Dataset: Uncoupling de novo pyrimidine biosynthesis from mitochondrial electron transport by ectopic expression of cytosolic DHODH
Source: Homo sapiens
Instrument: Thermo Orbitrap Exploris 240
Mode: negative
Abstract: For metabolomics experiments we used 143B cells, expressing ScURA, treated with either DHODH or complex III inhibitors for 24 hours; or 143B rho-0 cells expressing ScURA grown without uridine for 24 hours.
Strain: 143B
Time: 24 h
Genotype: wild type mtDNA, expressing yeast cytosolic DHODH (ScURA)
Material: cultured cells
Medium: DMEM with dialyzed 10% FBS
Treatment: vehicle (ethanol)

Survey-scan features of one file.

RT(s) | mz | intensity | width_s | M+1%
624 | 166.054 | 5.3e5 | 97 | -
624 | 316.898 | 1.9e5 | 14 | -
625 | 94.981 | 7.9e5 | 100 | -
625 | 60.987 | 6.2e5 | 8 | -
629 | 237.125 | 4.5e5 | 24 | -
631 | 157.123 | 2.6e5 | 39 | -
631 | 128.997 | 1.8e5 | 24 | -
633 | 275.017 | 1.8e5 | 8 | -
634 | 698.986 | 4.1e5 | 11 | -
634 | 205.160 | 1.3e5 | 8 | -
635 | 129.056 | 2.5e5 | 89 | -
635 | 82.030 | 2.1e5 | 58 | -
635 | 115.076 | 1.6e5 | 15 | -
635 | 601.009 | 1.1e6 | 11 | 21
635 | 71.014 | 1.8e5 | 12 | -
635 | 293.176 | 1.4e5 | 11 | -
636 | 60.987 | 6.9e5 | 12 | -
636 | 128.035 | 2.5e5 | 37 | -
636 | 402.994 | 1.6e5 | 9 | -
637 | 543.952 | 9.1e5 | 10 | -
637 | 64.337 | 7.1e5 | 7 | -
637 | 641.943 | 2.2e5 | 14 | -
638 | 196.895 | 1.2e6 | 9 | -
638 | 543.965 | 1.0e6 | 10 | -
638 | 622.991 | 3.9e5 | 14 | -
638 | 117.019 | 3.2e5 | 24 | -
638 | 271.473 | 2.8e5 | 8 | -
638 | 274.872 | 2.5e5 | 12 | -
638 | 572.486 | 2.0e5 | 8 | -
638 | 532.968 | 1.3e5 | 9 | -
638 | 115.004 | 1.2e5 | 23 | -
639 | 577.903 | 2.2e5 | 7 | -
639 | 274.882 | 2.1e5 | 11 | -
640 | 565.947 | 2.3e5 | 10 | -
640 | 697.947 | 2.2e5 | 8 | -
640 | 297.244 | 1.7e5 | 17 | -
641 | 583.476 | 1.7e5 | 7 | -
643 | 87.045 | 1.7e5 | 18 | -
645 | 103.999 | 1.4e5 | 14 | -
645 | 88.004 | 1.3e5 | 8 | -
646 | 60.986 | 5.5e5 | 6 | -
647 | 194.947 | 1.6e5 | 12 | -
647 | 224.916 | 1.4e5 | 11 | -
649 | 117.929 | 2.8e5 | 35 | -
649 | 195.906 | 2.5e5 | 29 | -
649 | 102.056 | 1.7e5 | 6 | -
651 | 154.062 | 3.0e5 | 29 | -
651 | 88.040 | 1.8e5 | 16 | -
652 | 157.123 | 2.2e5 | 11 | -
653 | 90.971 | 3.8e5 | 9 | -
653 | 241.217 | 1.8e5 | 9 | -
653 | 158.944 | 1.8e5 | 8 | -
653 | 293.176 | 1.6e5 | 21 | -
653 | 299.027 | 1.4e5 | 9 | -
655 | 156.946 | 4.1e5 | 11 | -
655 | 281.161 | 2.0e5 | 11 | -
655 | 85.030 | 1.7e5 | 15 | -
658 | 98.025 | 4.2e5 | 36 | -
658 | 61.005 | 2.5e5 | 25 | -
660 | 255.238 | 1.8e5 | 24 | -
661 | 306.077 | 1.8e5 | 10 | -
662 | 96.970 | 1.4e6 | 29 | -
662 | 117.929 | 2.0e5 | 10 | -
662 | 143.071 | 1.4e5 | 8 | -
663 | 196.939 | 1.1e6 | 13 | -
663 | 257.240 | 2.2e5 | 53 | -
663 | 158.944 | 1.5e5 | 8 | -
663 | 269.249 | 1.4e5 | 12 | -
664 | 272.934 | 2.1e5 | 9 | -
665 | 101.061 | 1.4e6 | 23 | -
665 | 153.067 | 3.0e5 | 16 | -
666 | 227.993 | 2.4e5 | 63 | -
666 | 128.035 | 1.6e5 | 10 | -
666 | 185.118 | 1.6e5 | 14 | -
667 | 171.139 | 4.7e5 | 8 | -
667 | 218.921 | 1.5e5 | 8 | -
667 | 271.228 | 1.2e5 | 8 | -
667 | 157.087 | 1.6e5 | 13 | -
669 | 156.946 | 6.4e5 | 12 | -
670 | 88.004 | 1.5e5 | 7 | -
671 | 230.914 | 2.1e5 | 19 | -
671 | 102.056 | 1.6e5 | 7 | -
672 | 641.132 | 4.3e5 | 6 | -
672 | 418.029 | 4.2e5 | 6 | -
672 | 364.026 | 2.4e5 | 11 | -
672 | 157.123 | 1.9e5 | 10 | -
673 | 342.044 | 7.9e5 | 10 | -
673 | 240.051 | 6.7e5 | 8 | -
673 | 418.039 | 5.1e5 | 7 | -
673 | 159.528 | 4.6e5 | 5 | -
673 | 693.972 | 2.7e5 | 12 | -
673 | 96.009 | 1.7e5 | 9 | -
673 | 663.114 | 1.5e5 | 6 | -
674 | 518.008 | 5.5e5 | 10 | -
674 | 100.986 | 2.9e5 | 11 | -
674 | 671.990 | 2.3e5 | 6 | -
674 | 241.217 | 1.2e5 | 9 | -
675 | 60.986 | 5.5e5 | 14 | -
676 | 539.990 | 2.8e5 | 9 | -
677 | 165.041 | 1.2e5 | 9 | -
678 | 156.946 | 7.9e5 | 11 | -
679 | 60.999 | 6.0e5 | 5 | -
680 | 60.987 | 5.3e5 | 6 | -
681 | 192.023 | 4.2e5 | 11 | -
681 | 154.062 | 1.7e5 | 14 | -
681 | 343.044 | 4.7e5 | 8 | -
682 | 293.176 | 2.0e5 | 34 | -
683 | 78.959 | 2.7e5 | 16 | -
683 | 344.319 | 1.9e5 | 11 | -
684 | 294.916 | 4.3e5 | 18 | -
684 | 226.864 | 4.3e5 | 9 | -
684 | 166.994 | 1.8e5 | 31 | -
685 | 470.879 | 3.3e5 | 27 | -
686 | 196.895 | 9.8e5 | 12 | -
686 | 128.035 | 2.2e5 | 12 | -
686 | 157.123 | 1.4e5 | 9 | -
687 | 297.244 | 1.9e5 | 11 | -
687 | 283.259 | 1.7e5 | 14 | -
687 | 88.004 | 1.1e5 | 7 | -
689 | 100.986 | 1.5e6 | 6 | -
689 | 78.959 | 9.3e5 | 4 | -
689 | 117.929 | 9.2e5 | 5 | -
689 | 195.906 | 4.8e5 | 5 | -
689 | 492.861 | 2.6e5 | 8 | -
689 | 115.004 | 2.0e5 | 12 | -
690 | 316.898 | 3.8e5 | 17 | -
690 | 254.929 | 1.6e5 | 6 | -
691 | 196.939 | 1.5e6 | 47 | -
691 | 165.041 | 1.6e5 | 9 | -
691 | 128.997 | 1.5e5 | 14 | -
691 | 87.045 | 1.4e5 | 15 | -
691 | 82.030 | 1.3e5 | 16 | -
692 | 218.921 | 1.4e5 | 5 | -
692 | 93.001 | 8.9e4 | 8 | -
693 | 85.030 | 1.7e5 | 41 | -
694 | 253.217 | 2.4e5 | 11 | -
695 | 196.895 | 1.1e6 | 8 | -
695 | 216.854 | 9.3e5 | 4 | -
695 | 195.906 | 5.5e5 | 4 | -
695 | 255.237 | 2.0e5 | 7 | -
695 | 258.913 | 1.8e5 | 25 | -
696 | 505.978 | 2.3e5 | 6 | -
697 | 297.244 | 1.8e5 | 23 | -
700 | 592.830 | 2.7e5 | 13 | -
700 | 492.861 | 2.3e5 | 5 | -
701 | 175.960 | 1.7e5 | 8 | -
704 | 234.924 | 4.3e5 | 68 | -
704 | 371.050 | 2.6e5 | 10 | -
704 | 416.866 | 2.5e5 | 26 | -
704 | 722.978 | 2.2e5 | 8 | -
704 | 252.934 | 2.1e5 | 12 | -
704 | 234.936 | 1.4e5 | 10 | -
704 | 216.925 | 1.3e5 | 13 | -
705 | 196.976 | 6.6e5 | 10 | -
705 | 112.937 | 5.5e5 | 8 | -
705 | 272.934 | 4.8e5 | 14 | -
705 | 241.217 | 1.8e5 | 25 | -
705 | 157.087 | 1.5e5 | 17 | -
705 | 165.041 | 1.4e5 | 11 | -
706 | 173.104 | 1.3e6 | 14 | -
706 | 547.014 | 2.5e5 | 13 | -
706 | 352.924 | 1.2e5 | 8 | -
707 | 61.988 | 1.5e6 | 42 | -
707 | 195.086 | 2.3e5 | 11 | -
707 | 257.240 | 1.9e5 | 14 | -
707 | 111.009 | 1.7e5 | 11 | -
707 | 568.997 | 1.3e5 | 8 | -
707 | 393.032 | 1.3e5 | 8 | -
707 | 271.228 | 1.2e5 | 8 | -
708 | 60.987 | 5.6e5 | 5 | -
708 | 525.032 | 3.2e5 | 12 | -
708 | 82.030 | 1.9e5 | 26 | -
708 | 212.913 | 1.3e5 | 8 | -
709 | 407.838 | 1.1e5 | 8 | -
710 | 746.813 | 2.5e5 | 5 | -
710 | 157.123 | 1.6e5 | 27 | -
710 | 103.999 | 1.3e5 | 12 | -
711 | 205.160 | 1.2e5 | 9 | -
712 | 184.961 | 1.8e5 | 14 | -
712 | 326.845 | 1.8e5 | 7 | -
714 | 248.887 | 1.4e5 | 12 | -
715 | 283.259 | 1.5e5 | 10 | -
716 | 86.975 | 3.6e5 | 9 | -
717 | 352.924 | 1.8e5 | 9 | -
718 | 299.026 | 1.1e5 | 9 | -
719 | 234.936 | 1.6e5 | 7 | -
719 | 249.885 | 1.5e5 | 8 | -
720 | 165.041 | 1.8e5 | 8 | -
720 | 216.925 | 1.6e5 | 8 | -
720 | 85.030 | 1.6e5 | 9 | -
721 | 60.009 | 6.8e5 | 87 | -
721 | 61.000 | 5.6e5 | 8 | -
721 | 128.035 | 2.0e5 | 13 | -
721 | 255.237 | 1.8e5 | 8 | -
721 | 237.135 | 1.3e5 | 8 | -
721 | 60.968 | 1.2e5 | 8 | -
722 | 78.959 | 3.7e5 | 59 | -
722 | 89.043 | 1.8e5 | 20 | -
723 | 276.880 | 1.6e5 | 10 | -
724 | 60.986 | 5.8e5 | 5 | -
724 | 275.882 | 5.7e5 | 18 | -
724 | 239.140 | 2.2e5 | 12 | -
724 | 350.927 | 1.3e5 | 13 | -
726 | 61.001 | 5.5e5 | 5 | -
726 | 230.914 | 3.9e5 | 22 | -
726 | 344.319 | 1.6e5 | 10 | -
727 | 272.888 | 2.2e5 | 39 | -
728 | 570.836 | 2.3e5 | 131 | -
728 | 281.249 | 2.0e5 | 26 | -
729 | 218.921 | 1.6e5 | 43 | -
730 | 592.830 | 2.4e5 | 63 | -
730 | 647.836 | 1.3e5 | 13 | -
731 | 252.934 | 1.5e5 | 5 | -
732 | 410.849 | 1.8e5 | 20 | -
733 | 196.895 | 1.2e6 | 4 | -
733 | 406.840 | 1.3e5 | 10 | -
733 | 111.009 | 1.3e5 | 15 | -
734 | 586.813 | 2.2e5 | 7 | -
734 | 184.961 | 2.1e5 | 19 | -
735 | 82.030 | 2.2e5 | 8 | -
735 | 93.001 | 1.2e5 | 8 | -
736 | 492.861 | 1.6e5 | 9 | -
736 | 258.913 | 1.5e5 | 10 | -
737 | 388.867 | 3.0e5 | 10 | -
738 | 156.946 | 1.5e6 | 8 | -
738 | 226.864 | 4.5e5 | 37 | -
738 | 257.240 | 2.1e5 | 23 | -
738 | 185.118 | 1.9e5 | 10 | -
738 | 350.913 | 1.9e5 | 16 | -
738 | 241.217 | 1.7e5 | 10 | -
739 | 352.924 | 1.6e5 | 7 | -
740 | 100.986 | 3.1e5 | 10 | -
740 | 344.319 | 2.5e5 | 8 | -
742 | 166.994 | 1.7e5 | 6 | -
742 | 416.866 | 2.2e5 | 42 | -
745 | 60.987 | 5.8e5 | 6 | -
746 | 564.831 | 2.2e5 | 14 | -
747 | 184.961 | 2.0e5 | 12 | -
747 | 297.244 | 1.8e5 | 18 | -
747 | 82.030 | 1.7e5 | 18 | -
747 | 256.871 | 1.4e5 | 10 | -
749 | 74.025 | 2.3e5 | 28 | -
749 | 216.925 | 1.7e5 | 24 | -
751 | 96.960 | 2.6e5 | 48 | -
751 | 344.319 | 1.7e5 | 7 | -
751 | 128.997 | 1.5e5 | 6 | -
751 | 281.161 | 1.4e5 | 10 | -
752 | 102.064 | 1.6e5 | 22 | -
752 | 326.846 | 1.2e5 | 7 | -
753 | 90.971 | 3.3e5 | 8 | -
753 | 352.924 | 2.4e5 | 9 | -
754 | 239.140 | 1.9e5 | 23 | -
754 | 648.820 | 1.6e5 | 7 | -
754 | 185.118 | 1.2e5 | 7 | -
755 | 410.849 | 2.8e5 | 35 | -
755 | 157.123 | 2.1e5 | 36 | -
757 | 269.249 | 1.3e5 | 7 | -
757 | 89.043 | 1.2e5 | 21 | -
758 | 61.000 | 4.6e5 | 7 | -
758 | 143.071 | 1.5e5 | 17 | -
758 | 85.030 | 2.0e5 | 30 | -
760 | 194.906 | 1.2e6 | 4 | -
760 | 276.880 | 1.6e5 | 8 | -
761 | 249.885 | 2.0e5 | 27 | -
761 | 768.794 | 1.9e5 | 6 | -
762 | 184.961 | 1.6e5 | 8 | -
763 | 416.866 | 1.9e5 | 11 | -
764 | 75.009 | 5.3e5 | 66 | -
764 | 241.217 | 2.0e5 | 7 | -
764 | 572.811 | 1.1e5 | 6 | -
765 | 166.994 | 1.6e5 | 9 | -
770 | 60.986 | 6.2e5 | 14 | -
770 | 60.996 | 5.4e5 | 8 | -
770 | 157.123 | 1.8e5 | 11 | -
771 | 61.005 | 2.3e5 | 9 | -
772 | 636.847 | 2.3e5 | 13 | -
772 | 174.962 | 1.2e5 | 9 | -
773 | 350.927 | 1.7e5 | 27 | -
773 | 227.202 | 3.1e5 | 18 | -
773 | 586.813 | 2.7e5 | 8 | -
773 | 823.802 | 1.4e5 | 6 | -
774 | 196.895 | 6.0e5 | 8 | -
774 | 253.217 | 2.7e5 | 30 | -
775 | 128.035 | 1.6e5 | 9 | -
775 | 406.840 | 1.5e5 | 11 | -
775 | 157.087 | 1.4e5 | 10 | -
777 | 166.994 | 1.3e5 | 11 | -
778 | 416.866 | 2.5e5 | 30 | -
778 | 255.238 | 1.8e5 | 11 | -
779 | 194.906 | 1.3e6 | 4 | -
779 | 185.118 | 1.6e5 | 11 | -
780 | 297.244 | 2.1e5 | 29 | -
780 | 165.041 | 1.8e5 | 16 | -
780 | 87.045 | 1.7e5 | 17 | -
780 | 285.271 | 1.0e5 | 9 | -
781 | 564.831 | 2.1e5 | 36 | -
781 | 249.885 | 1.1e5 | 8 | -
782 | 226.863 | 4.7e5 | 50 | -
784 | 60.986 | 6.3e5 | 10 | -
784 | 636.847 | 1.7e5 | 8 | -
784 | 823.801 | 1.6e5 | 7 | -
785 | 257.240 | 2.1e5 | 18 | -
786 | 166.054 | 4.6e5 | 19 | -
786 | 281.249 | 1.9e5 | 25 | -
786 | 256.871 | 1.4e5 | 13 | -
787 | 214.937 | 6.2e5 | 77 | -
787 | 724.831 | 5.6e5 | 38 | -
787 | 372.890 | 4.5e5 | 73 | -
788 | 735.819 | 1.6e5 | 21 | -
788 | 239.140 | 2.3e5 | 23 | -
790 | 253.217 | 2.6e5 | 7 | -
790 | 215.938 | 1.5e5 | 7 | -
791 | 350.927 | 1.8e5 | 7 | -
791 | 74.993 | 9.5e4 | 6 | -
792 | 392.876 | 3.1e5 | 22 | -
792 | 374.878 | 2.9e5 | 54 | -
792 | 294.915 | 2.0e5 | 14 | -
793 | 255.237 | 1.7e5 | 6 | -
794 | 812.811 | 2.4e5 | 11 | -
795 | 548.854 | 4.0e5 | 7 | -
795 | 176.961 | 2.8e5 | 23 | -
795 | 470.879 | 2.0e5 | 23 | -
795 | 212.913 | 1.5e5 | 8 | -
795 | 648.821 | 1.3e5 | 11 | -
796 | 184.961 | 2.1e5 | 38 | -
796 | 237.134 | 1.9e5 | 24 | -
796 | 143.071 | 1.3e5 | 6 | -
796 | 157.087 | 1.2e5 | 13 | -
797 | 89.024 | 5.5e5 | 29 | -
797 | 394.871 | 3.0e5 | 53 | -
797 | 702.848 | 3.0e5 | 29 | -
797 | 410.849 | 2.2e5 | 62 | -
797 | 82.030 | 1.7e5 | 22 | -
798 | 272.888 | 2.1e5 | 49 | -
798 | 249.885 | 1.8e5 | 17 | -
799 | 350.927 | 1.7e5 | 10 | -
800 | 196.895 | 6.5e5 | 6 | -
800 | 281.249 | 1.5e5 | 6 | -
800 | 171.066 | 1.1e5 | 7 | -
801 | 171.139 | 3.5e5 | 14 | -
801 | 351.924 | 2.7e5 | 84 | -
801 | 157.123 | 2.0e5 | 13 | -
801 | 102.056 | 1.7e5 | 8 | -
802 | 85.030 | 1.4e5 | 19 | -
804 | 272.924 | 9.5e5 | 37 | -
804 | 175.960 | 3.2e5 | 23 | -
805 | 352.924 | 2.4e5 | 75 | -
805 | 131.071 | 1.7e5 | 14 | -
805 | 281.249 | 1.6e5 | 5 | -
806 | 448.897 | 2.1e5 | 21 | -
806 | 414.858 | 1.5e5 | 7 | -
807 | 550.842 | 1.9e5 | 12 | -
807 | 96.009 | 1.4e5 | 8 | -
808 | 185.118 | 1.6e5 | 33 | -
809 | 572.824 | 1.4e5 | 7 | -
810 | 226.863 | 4.2e5 | 32 | -
811 | 88.004 | 1.8e5 | 10 | -
811 | 269.249 | 1.3e5 | 11 | -
812 | 237.135 | 1.8e5 | 9 | -
813 | 78.959 | 4.6e5 | 36 | -
813 | 586.813 | 1.8e5 | 8 | -
813 | 143.071 | 1.6e5 | 13 | -
813 | 812.811 | 1.6e5 | 5 | -
814 | 84.009 | 2.6e5 | 53 | -
815 | 297.244 | 1.4e5 | 8 | -
816 | 194.906 | 1.4e6 | 5 | -
816 | 116.929 | 8.6e5 | 4 | -
816 | 196.895 | 5.6e5 | 6 | -
816 | 272.888 | 1.7e5 | 6 | -
817 | 234.936 | 2.7e5 | 32 | -
817 | 241.217 | 2.0e5 | 48 | -
818 | 61.000 | 6.4e5 | 10 | -
819 | 87.045 | 2.0e5 | 8 | -
820 | 88.040 | 1.4e5 | 10 | -
820 | 60.986 | 5.4e5 | 14 | -
820 | 255.237 | 1.9e5 | 26 | -
820 | 218.921 | 1.7e5 | 4 | -
820 | 216.934 | 1.3e5 | 8 | -
820 | 212.913 | 1.1e5 | 7 | -
821 | 226.863 | 4.6e5 | 23 | -
823 | 254.929 | 1.2e5 | 14 | -
824 | 226.865 | 3.5e5 | 8 | -
824 | 163.062 | 2.3e5 | 37 | -
824 | 297.244 | 1.9e5 | 14 | -
824 | 647.839 | 1.8e5 | 32 | -
824 | 157.123 | 1.8e5 | 25 | -
825 | 572.824 | 1.2e5 | 11 | -
826 | 84.009 | 2.3e5 | 32 | -
826 | 272.888 | 1.9e5 | 19 | -
826 | 85.030 | 1.3e5 | 13 | -
827 | 78.959 | 3.7e5 | 7 | -
828 | 216.925 | 2.4e5 | 74 | -
828 | 564.831 | 1.6e5 | 8 | -
829 | 293.176 | 1.1e5 | 8 | -
830 | 157.087 | 1.7e5 | 13 | -
831 | 60.009 | 7.6e5 | 70 | -
831 | 658.829 | 2.6e5 | 26 | -
831 | 216.934 | 1.2e5 | 7 | -
832 | 82.030 | 1.6e5 | 11 | -
833 | 60.999 | 6.1e5 | 4 | -
